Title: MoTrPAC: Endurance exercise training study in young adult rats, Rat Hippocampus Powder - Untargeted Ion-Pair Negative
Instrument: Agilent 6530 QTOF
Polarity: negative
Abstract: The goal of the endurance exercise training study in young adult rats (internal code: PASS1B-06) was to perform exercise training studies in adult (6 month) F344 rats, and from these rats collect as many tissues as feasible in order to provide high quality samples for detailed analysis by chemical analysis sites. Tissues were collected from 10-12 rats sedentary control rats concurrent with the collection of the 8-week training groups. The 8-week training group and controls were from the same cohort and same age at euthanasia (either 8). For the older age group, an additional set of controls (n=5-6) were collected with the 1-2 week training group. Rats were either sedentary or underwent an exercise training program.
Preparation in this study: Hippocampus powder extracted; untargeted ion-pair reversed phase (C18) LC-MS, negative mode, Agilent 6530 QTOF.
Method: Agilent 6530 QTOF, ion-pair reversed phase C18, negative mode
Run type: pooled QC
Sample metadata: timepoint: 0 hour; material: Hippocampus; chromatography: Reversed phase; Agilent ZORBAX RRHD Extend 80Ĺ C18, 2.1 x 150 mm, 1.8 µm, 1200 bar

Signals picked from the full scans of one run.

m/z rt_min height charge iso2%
381.246 15.34 1.5e3 - -
892.494 15.34 1.4e3 1 -
891.282 15.34 1.4e3 - -
888.308 15.34 1.3e3 - -
792.484 15.34 1.2e3 - -
696.663 15.34 1.1e3 - -
806.304 15.35 3.0e3 - -
803.330 15.35 2.9e3 1 -
785.408 15.35 2.4e3 - -
265.218 15.35 2.4e3 - -
581.480 15.35 2.3e3 - -
760.551 15.35 1.6e3 - -
822.610 15.35 1.4e3 1 -
800.355 15.35 1.3e3 - -
608.356 15.35 1.2e3 - -
974.492 15.35 1.1e3 - -
885.336 15.35 9.4e2 - -
1152.163 15.37 3.5e3 1 -
572.320 15.37 2.5e3 - -
484.365 15.37 2.3e3 - -
321.210 15.37 2.3e3 - -
569.344 15.37 2.0e3 - -
405.223 15.37 2.0e3 - -
141.017 15.37 1.9e3 - -
1045.666 15.37 1.8e3 1 -
641.331 15.37 1.8e3 - -
821.412 15.37 1.7e3 1 -
820.517 15.37 1.3e3 - -
283.264 15.37 1.3e3 - -
742.272 15.37 1.2e3 - -
1067.651 15.37 1.1e3 - -
598.370 15.37 1.1e3 - -
973.625 15.39 1.9e3 1 -
583.257 15.39 9.4e2 - -
715.368 15.40 3.0e3 1 -
1163.647 15.40 2.7e3 1 -
1075.693 15.40 1.9e3 1 -
733.226 15.40 1.5e3 - -
568.315 15.40 1.3e3 - -
618.306 15.40 1.1e3 - -
609.358 15.40 1.0e3 - -
566.348 15.42 3.2e3 1 -
833.526 15.42 3.2e3 1 -
1104.684 15.42 2.7e3 1 -
648.248 15.42 2.0e3 - -
938.570 15.42 1.5e3 1 -
697.358 15.42 1.3e3 - -
814.359 15.42 1.3e3 - -
835.295 15.42 1.1e3 - -
818.204 15.42 1.0e3 - -
576.372 15.42 9.2e2 - -
693.429 15.44 3.5e3 1 -
631.494 15.44 3.3e3 - -
581.230 15.44 2.7e3 - -
1093.202 15.44 2.7e3 1 -
587.179 15.44 2.4e3 1 -
941.546 15.44 2.2e3 - -
1050.770 15.44 2.0e3 - -
765.382 15.44 1.9e3 - -
781.386 15.44 1.3e3 - -
944.525 15.44 1.3e3 - -
775.432 15.44 1.2e3 - -
678.569 15.44 1.1e3 - -
321.206 15.44 1.0e3 - -
918.506 15.44 9.8e2 1 -
696.403 15.45 3.4e3 1 -
505.176 15.45 3.4e3 1 -
887.633 15.45 3.0e3 - -
435.129 15.45 2.4e3 - -
1178.178 15.45 2.1e3 - -
750.317 15.45 1.8e3 - -
666.209 15.45 1.6e3 - -
747.342 15.45 1.5e3 - -
915.532 15.45 1.4e3 1 -
437.125 15.45 1.2e3 - -
778.410 15.45 1.1e3 - -
672.156 15.45 1.1e3 - -
663.232 15.45 1.0e3 - -
504.408 15.45 9.9e2 - -
821.434 15.45 9.7e2 - -
623.377 15.45 9.3e2 - -
630.373 15.45 9.1e2 - -
584.204 15.47 3.0e3 1 -
953.662 15.47 2.8e3 1 -
770.421 15.47 2.6e3 1 -
933.558 15.47 2.6e3 1 -
767.445 15.47 2.4e3 - -
961.648 15.47 2.2e3 1 -
930.582 15.47 2.1e3 - -
907.543 15.47 1.9e3 1 -
283.243 15.47 1.8e3 - -
395.249 15.47 1.3e3 - -
836.583 15.47 1.3e3 - -
921.850 15.47 1.1e3 - -
773.399 15.47 1.1e3 - -
685.523 15.47 1.0e3 - -
497.188 15.49 3.7e3 - -
759.458 15.49 2.7e3 - -
509.146 15.49 2.1e3 - -
1027.678 15.49 2.1e3 - -
579.192 15.49 1.9e3 - -
678.396 15.49 1.9e3 - -
591.444 15.49 1.7e3 - -
573.242 15.49 1.6e3 - -
400.211 15.49 1.3e3 - -
876.529 15.49 1.3e3 - -
439.274 15.49 1.3e3 - -
904.568 15.49 1.3e3 - -
457.402 15.49 1.2e3 - -
665.453 15.49 1.2e3 - -
511.144 15.49 1.1e3 - -
762.568 15.49 1.1e3 - -
669.181 15.49 1.0e3 - -
413.292 15.50 3.4e3 - -
576.219 15.50 2.3e3 - -
949.541 15.50 2.3e3 1 -
1024.210 15.50 2.2e3 1 -
401.898 15.50 1.5e3 - -
984.149 15.50 1.4e3 - -
100.934 15.50 9.9e2 - -
854.254 15.52 3.7e3 1 -
939.232 15.52 2.8e3 1 -
1109.185 15.52 2.0e3 - -
1194.162 15.52 1.7e3 - -
494.331 15.52 1.5e3 - -
668.628 15.52 1.2e3 - -
725.390 15.54 3.2e3 1 -
640.345 15.54 2.4e3 1 -
743.448 15.54 2.2e3 1 -
746.424 15.54 1.0e3 - -
661.443 15.55 2.5e3 - -
606.240 15.55 2.4e3 - -
664.416 15.55 2.3e3 - -
738.430 15.55 2.3e3 - -
691.216 15.55 2.2e3 - -
567.439 15.55 2.0e3 - -
555.288 15.55 1.8e3 - -
776.197 15.55 1.8e3 - -
707.392 15.55 1.6e3 - -
474.978 15.55 1.4e3 - -
305.024 15.55 1.2e3 - -
551.033 15.55 1.2e3 - -
861.172 15.55 1.2e3 - -
526.458 15.55 1.2e3 - -
592.363 15.55 1.2e3 - -
925.542 15.55 1.0e3 - -
628.355 15.55 9.6e2 - -
636.012 15.55 9.5e2 - -
735.454 15.55 9.0e2 - -
558.263 15.57 3.7e3 1 -
555.193 15.57 3.5e3 - -
634.220 15.57 2.6e3 - -
538.353 15.57 2.4e3 1 -
469.029 15.57 2.3e3 - -
637.196 15.57 2.2e3 - -
518.287 15.57 2.1e3 - -
643.240 15.57 2.0e3 - -
640.169 15.57 1.6e3 - -
883.545 15.57 1.4e3 - -
825.450 15.57 1.4e3 - -
562.355 15.57 1.3e3 - -
868.562 15.57 1.2e3 - -
704.418 15.57 1.2e3 - -
762.507 15.57 1.1e3 - -
972.868 15.57 1.1e3 - -
909.558 15.57 1.0e3 - -
541.328 15.59 3.7e3 - -
796.438 15.59 3.2e3 1 -
631.255 15.59 3.0e3 - -
558.167 15.59 2.9e3 - -
682.394 15.59 2.2e3 1 -
716.233 15.59 1.9e3 - -
782.572 15.59 1.7e3 - -
793.464 15.59 1.6e3 1 -
783.573 15.59 1.4e3 - -
643.145 15.59 1.4e3 - -
880.568 15.59 1.3e3 - -
710.394 15.59 9.4e2 - -
609.278 15.60 2.9e3 - -
609.352 15.60 2.6e3 1 -
812.581 15.60 2.4e3 1 -
606.379 15.60 2.4e3 - -
542.325 15.60 1.6e3 - -
520.312 15.60 1.2e3 - -
468.282 15.60 1.2e3 - -
801.214 15.60 1.2e3 - -
377.191 15.60 9.2e2 - -
691.436 15.62 3.6e3 - -
609.356 15.62 2.5e3 1 -
769.462 15.62 1.3e3 1 -
457.316 15.62 1.0e3 - -
650.367 15.64 2.4e3 1 -
466.296 15.64 2.3e3 - -
611.224 15.64 1.6e3 - -
758.572 15.64 1.5e3 - -
614.198 15.64 1.4e3 - -
826.270 15.64 1.3e3 3 -
533.457 15.64 1.3e3 - -
990.685 15.64 1.2e3 - -
859.542 15.64 1.0e3 - -
